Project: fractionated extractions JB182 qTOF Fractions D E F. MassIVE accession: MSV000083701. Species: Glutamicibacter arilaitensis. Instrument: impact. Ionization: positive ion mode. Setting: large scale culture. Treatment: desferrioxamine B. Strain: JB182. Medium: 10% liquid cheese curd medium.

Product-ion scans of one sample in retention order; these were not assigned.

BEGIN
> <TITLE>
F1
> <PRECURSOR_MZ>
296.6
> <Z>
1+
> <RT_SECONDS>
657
277.2 : 100
279.2 : 65
261.2 : 15
278.2 : 10
240.1 : 5
249.2 : 5
259.2 : 4
295.0 : 4
END

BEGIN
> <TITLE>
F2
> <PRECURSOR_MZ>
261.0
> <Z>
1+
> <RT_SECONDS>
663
241.1 : 100
243.1 : 74
242.1 : 35
230.2 : 23
257.0 : 20
225.2 : 16
260.9 : 16
203.0 : 14
239.8 : 12
201.0 : 10
220.9 : 10
245.1 : 9
258.9 : 8
217.1 : 8
END

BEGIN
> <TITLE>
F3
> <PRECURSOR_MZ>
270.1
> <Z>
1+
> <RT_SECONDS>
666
237.0 : 100
252.1 : 62
251.1 : 60
224.1 : 33
238.0 : 16
250.0 : 15
208.8 : 13
226.9 : 10
253.1 : 8
232.2 : 7
222.1 : 7
211.4 : 6
226.1 : 5
257.1 : 5
END

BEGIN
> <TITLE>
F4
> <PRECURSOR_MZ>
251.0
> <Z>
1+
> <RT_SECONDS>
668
231.1 : 100
233.1 : 88
232.1 : 62
215.1 : 46
205.1 : 31
209.2 : 22
234.0 : 22
208.1 : 21
203.1 : 16
247.9 : 16
224.1 : 11
224.9 : 10
213.2 : 10
240.1 : 9
END

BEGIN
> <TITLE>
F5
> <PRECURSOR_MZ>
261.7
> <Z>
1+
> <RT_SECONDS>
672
243.1 : 100
244.1 : 60
218.1 : 46
217.1 : 42
239.0 : 36
241.2 : 24
238.3 : 22
201.0 : 20
215.1 : 20
202.2 : 17
259.9 : 17
225.0 : 15
227.1 : 13
246.1 : 13
END

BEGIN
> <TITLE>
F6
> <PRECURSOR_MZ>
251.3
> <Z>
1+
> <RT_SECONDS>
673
231.1 : 100
215.0 : 40
233.1 : 37
240.0 : 31
223.9 : 28
209.1 : 25
206.0 : 20
237.0 : 20
232.0 : 20
213.1 : 16
203.0 : 13
236.0 : 12
221.0 : 12
205.1 : 11
END

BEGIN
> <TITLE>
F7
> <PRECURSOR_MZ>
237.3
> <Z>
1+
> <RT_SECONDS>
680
209.0 : 100
217.1 : 67
219.1 : 62
210.1 : 31
236.9 : 19
207.1 : 18
201.1 : 15
220.2 : 14
227.0 : 14
202.2 : 10
225.2 : 7
221.0 : 5
END

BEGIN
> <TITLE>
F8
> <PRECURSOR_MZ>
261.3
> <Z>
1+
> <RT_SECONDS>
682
241.1 : 100
243.0 : 95
225.1 : 80
244.1 : 48
233.1 : 42
216.1 : 33
217.0 : 33
203.1 : 24
250.0 : 23
201.2 : 23
219.0 : 21
245.0 : 20
215.1 : 20
244.5 : 12
END

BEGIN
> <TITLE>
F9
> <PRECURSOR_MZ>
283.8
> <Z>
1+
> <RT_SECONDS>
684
238.1 : 100
266.1 : 32
263.1 : 27
236.2 : 27
264.1 : 25
265.1 : 24
220.1 : 11
224.2 : 11
247.2 : 10
265.5 : 9
237.2 : 8
284.1 : 7
221.0 : 7
261.2 : 6
END

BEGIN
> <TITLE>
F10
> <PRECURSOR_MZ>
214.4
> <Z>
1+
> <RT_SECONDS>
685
201.0 : 100
END

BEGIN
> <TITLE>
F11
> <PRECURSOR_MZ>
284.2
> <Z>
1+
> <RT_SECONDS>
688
265.1 : 100
238.1 : 100
266.2 : 72
201.0 : 51
247.3 : 28
249.0 : 12
220.0 : 11
282.1 : 11
255.2 : 8
243.1 : 8
241.1 : 8
209.0 : 7
222.2 : 7
273.0 : 7
END

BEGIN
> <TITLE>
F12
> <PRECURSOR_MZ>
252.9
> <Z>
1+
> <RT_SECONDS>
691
235.1 : 100
233.2 : 97
234.1 : 51
215.2 : 50
223.9 : 24
217.2 : 20
215.9 : 20
205.3 : 17
241.8 : 15
240.1 : 14
223.0 : 14
239.2 : 13
214.6 : 12
241.1 : 11
END
